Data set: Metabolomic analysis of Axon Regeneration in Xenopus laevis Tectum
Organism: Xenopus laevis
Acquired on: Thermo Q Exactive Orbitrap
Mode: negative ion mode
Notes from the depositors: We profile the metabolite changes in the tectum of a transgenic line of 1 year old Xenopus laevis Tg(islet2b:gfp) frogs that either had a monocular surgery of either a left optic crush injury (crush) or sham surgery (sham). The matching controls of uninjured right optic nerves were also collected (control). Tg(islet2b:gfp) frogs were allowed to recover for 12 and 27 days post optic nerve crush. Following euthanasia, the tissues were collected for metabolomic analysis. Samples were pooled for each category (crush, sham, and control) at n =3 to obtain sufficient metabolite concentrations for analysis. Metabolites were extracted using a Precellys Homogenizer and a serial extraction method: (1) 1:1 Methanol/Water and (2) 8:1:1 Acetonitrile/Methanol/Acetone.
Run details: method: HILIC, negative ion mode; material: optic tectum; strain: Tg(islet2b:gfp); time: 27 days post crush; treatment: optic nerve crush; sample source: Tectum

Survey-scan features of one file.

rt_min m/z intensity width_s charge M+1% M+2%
7.39 174.9554 5.3e3 3 - - -
7.39 218.0932 5.2e3 5 - - -
7.39 137.0082 5.0e3 3 - - -
7.39 189.9310 4.4e3 4 - - -
7.39 248.8872 3.9e3 3 - - -
7.39 172.9406 3.8e3 3 - - -
7.39 306.9195 3.7e3 3 - - -
7.39 326.9036 3.3e3 4 - - -
7.39 235.0836 3.2e3 3 - - -
7.39 264.9347 3.1e3 4 - - -
7.39 196.9465 3.0e3 8 - - -
7.39 129.9748 2.9e3 4 - - -
7.39 286.0811 2.4e3 5 - - -
7.39 158.9903 2.4e3 5 - - -
7.39 87.7174 1.6e3 5 - - -
7.39 208.9343 1.5e3 6 - - -
7.41 134.8639 1.5e4 5 - - -
7.50 87.7177 1.8e3 5 - - -
7.53 190.9278 1.5e4 5 - - -
7.53 221.0527 2.4e3 12 - - -
7.53 158.9902 2.2e3 8 - - -
7.53 789.4200 1.2e3 10 - - -
7.55 789.4708 1.5e3 17 - - -
7.58 134.8641 2.6e4 5 - - -
7.58 180.9724 2.5e4 5 - - -
7.58 170.8701 2.0e4 7 - - -
7.58 208.0643 2.0e4 5 1 16 41
7.58 172.8672 1.4e4 6 - - -
7.58 136.8621 1.1e4 10 - - -
7.58 180.8990 1.1e4 4 - - -
7.58 158.8459 8.2e3 10 - - -
7.58 128.9585 8.1e3 10 - - -
7.58 189.9310 7.0e3 9 - - -
7.58 248.8871 4.7e3 9 - - -
7.58 146.9377 4.7e3 9 - - -
7.58 174.9554 4.5e3 12 - - -
7.58 326.9036 4.0e3 9 - - -
7.58 166.8324 3.6e3 10 - - -
7.58 113.9879 3.5e3 15 - - -
7.58 136.8610 3.4e3 9 - - -
7.58 127.0002 3.2e3 7 - - -
7.58 182.8961 3.1e3 9 - - -
7.58 174.8642 2.9e3 12 - - -
7.58 155.8733 2.6e3 9 - - -
7.58 256.0496 2.5e3 13 - - -
7.58 316.8747 2.4e3 16 - - -
7.58 126.8800 2.4e3 9 - - -
7.58 257.9191 2.3e3 14 - - -
7.58 179.9021 2.2e3 9 - - -
7.58 247.8902 2.1e3 8 - - -
7.58 192.9283 1.5e3 13 - - -
7.58 394.8910 1.3e3 9 - - -
7.58 162.9117 1.3e3 13 - - -
7.58 119.9459 1.3e3 13 - - -
7.58 242.9435 1.3e3 13 - - -
7.58 118.9297 1.2e3 16 - - -
7.62 258.9161 7.7e3 15 - - -
7.62 238.9316 5.8e3 13 - - -
7.62 240.9287 1.9e3 13 - - -
7.62 306.9193 1.6e3 13 - - -
7.62 87.7208 1.3e3 23 - - -
7.67 82.9706 1.1e4 5 - - -
7.67 170.9435 8.1e3 15 - - -
7.67 82.9529 7.2e3 15 - - -
7.67 218.0932 4.1e3 14 - - -
7.69 134.8639 9.5e3 6 - - -
7.69 172.8672 5.7e3 5 - - -
7.69 92.9268 3.4e3 15 - - -
7.69 137.0082 3.3e3 15 - - -
7.69 94.9238 1.9e3 14 - - -
7.74 789.4588 1.7e3 6 - - -
7.81 102.9556 1.3e4 3 - - -
7.81 82.9706 7.9e3 4 - - -
7.81 189.9309 6.1e3 4 - - -
7.81 332.9223 2.2e3 28 - - -
7.85 180.9724 3.5e4 4 - - -
7.85 190.9279 2.5e4 5 - - -
7.85 172.8672 1.2e4 12 - - -
7.85 180.8990 9.5e3 9 - - -
7.85 136.8621 9.2e3 10 - - -
7.85 258.9161 7.6e3 10 - - -
7.85 204.9438 4.1e3 5 - - -
7.85 126.8800 3.8e3 5 - - -
7.85 172.9406 2.9e3 8 - - -
7.85 128.8770 2.8e3 8 - - -
7.85 179.9021 2.7e3 9 - - -
7.85 136.9088 2.3e3 10 - - -
7.85 221.0527 2.2e3 10 - - -
7.85 119.9459 2.1e3 9 - - -
7.85 160.9146 1.8e3 8 - - -
7.85 330.9640 1.6e3 7 - - -
7.85 247.8902 1.6e3 12 - - -
7.90 102.9557 1.7e4 7 - - -
7.90 82.9707 1.3e4 4 - - -
7.90 104.9527 5.9e3 10 - - -
7.90 235.0836 3.5e3 10 - - -
7.90 96.9589 3.4e3 5 - - -
7.90 84.9499 3.1e3 4 - - -
7.92 789.4484 1.4e3 15 - - -
7.93 132.8669 3.7e4 10 - - -
7.93 208.0643 2.5e4 10 1 12 32
7.93 134.8639 2.4e4 7 - - -
7.93 170.8701 2.0e4 10 - - -
7.93 248.9606 1.8e4 10 - - -
7.93 134.8648 1.8e4 3 - - -
7.93 128.9586 1.2e4 5 - - -
7.93 158.8459 1.1e4 6 - - -
7.93 316.9481 9.7e3 6 - - -
7.93 170.9435 9.0e3 10 - - -
7.93 238.9316 9.0e3 5 - - -
7.93 174.9554 6.3e3 10 - - -
7.93 137.0082 5.5e3 4 - - -
7.93 218.0933 5.4e3 12 - - -
7.93 306.9194 4.0e3 4 - - -
7.93 384.9358 3.8e3 10 - - -
7.93 136.8609 3.8e3 13 - - -
7.93 248.8871 3.6e3 12 - - -
7.93 208.9343 3.4e3 8 - - -
7.93 126.8800 3.4e3 3 - - -
7.93 154.9179 3.3e3 3 - - -
7.93 169.8732 3.2e3 5 - - -
7.93 228.9028 3.0e3 10 - - -
7.93 182.8961 2.9e3 8 - - -
7.93 129.9748 2.9e3 10 - - -
7.93 256.0496 2.8e3 8 - - -
7.93 171.8704 2.6e3 8 - - -
7.93 170.8325 2.6e3 8 - - -
7.93 286.0813 2.5e3 4 - - -
7.93 240.9287 2.5e3 12 - - -
7.93 155.8733 2.2e3 4 - - -
7.93 138.8592 2.2e3 5 - - -
7.93 242.9435 1.9e3 10 - - -
7.93 192.9284 1.9e3 8 - - -
7.93 230.8998 1.8e3 8 - - -
7.93 421.2273 1.7e3 8 - - -
7.93 452.9233 1.5e3 28 - - -
7.93 203.9469 1.5e3 8 - - -
7.93 194.9882 1.4e3 20 - - -
7.93 168.8748 1.4e3 8 - - -
7.93 238.8582 1.2e3 8 - - -
8.02 132.8667 8.9e3 3 - - -
8.02 248.9606 7.6e3 5 - - -
8.02 134.8638 5.1e3 5 - - -
8.02 789.4730 2.2e3 7 - - -
8.02 87.7194 1.8e3 4 - - -
8.04 172.0873 2.6e4 4 - - -
8.04 164.8354 2.3e4 4 - - -
8.04 208.0643 1.1e4 3 - - -
8.04 92.0058 9.5e3 8 - - -
8.04 128.9585 5.0e3 4 - - -
8.07 87.7193 1.5e3 25 - - -
8.13 180.9724 1.8e4 4 - - -
8.13 132.8668 1.2e4 5 - - -
8.16 164.8354 3.5e4 6 - - -
8.16 172.0873 2.9e4 5 - - -
8.16 80.9736 1.6e4 5 - - -
8.16 170.8701 1.2e4 15 - - -
8.16 134.8639 1.1e4 5 - - -
8.16 172.8672 8.7e3 8 - - -
8.16 158.8458 7.3e3 7 - - -
8.16 82.9706 6.9e3 7 - - -
8.16 258.9161 4.6e3 6 - - -
8.16 166.8324 4.2e3 5 - - -
8.16 104.9527 4.0e3 18 - - -
8.16 154.9179 3.0e3 12 - - -
8.16 248.8871 2.1e3 6 - - -
8.16 146.9377 2.1e3 5 - - -
8.16 129.9748 2.0e3 13 - - -
8.16 257.9191 2.0e3 6 - - -
8.16 228.9028 1.5e3 13 - - -
8.20 180.9724 2.3e4 5 - - -
8.20 248.9605 9.7e3 8 - - -
8.20 128.9586 6.8e3 8 - - -
8.20 316.9481 4.0e3 8 - - -
8.20 306.9194 1.7e3 6 - - -
8.20 94.9239 1.2e3 6 - - -
8.21 208.0643 1.4e4 8 - - -
8.21 102.9557 9.4e3 3 - - -
8.21 105.0182 5.7e3 7 - - -
8.21 789.4636 1.5e3 16 - - -
8.30 172.0873 3.7e4 3 - - -
8.30 132.8669 2.6e4 3 - - -
8.30 190.9279 2.1e4 3 - - -
8.30 248.9605 2.0e4 3 - - -
8.30 170.8702 1.9e4 4 - - -
8.30 172.8672 1.1e4 4 - - -
8.30 316.9482 8.4e3 3 - - -
8.30 180.8990 7.8e3 6 - - -
8.30 170.9435 6.4e3 3 - - -
8.30 189.9310 6.1e3 7 - - -
8.30 105.0182 5.8e3 3 - - -
8.30 137.0082 5.4e3 5 - - -
8.30 384.9359 4.1e3 5 - - -
8.30 196.9465 3.7e3 10 - - -
8.30 127.0002 3.5e3 6 - - -
8.30 129.9748 3.4e3 7 - - -
8.30 332.9222 3.4e3 14 - - -
8.30 182.8961 3.2e3 6 - - -
8.30 264.9347 3.1e3 15 - - -
8.30 136.8612 2.6e3 6 - - -
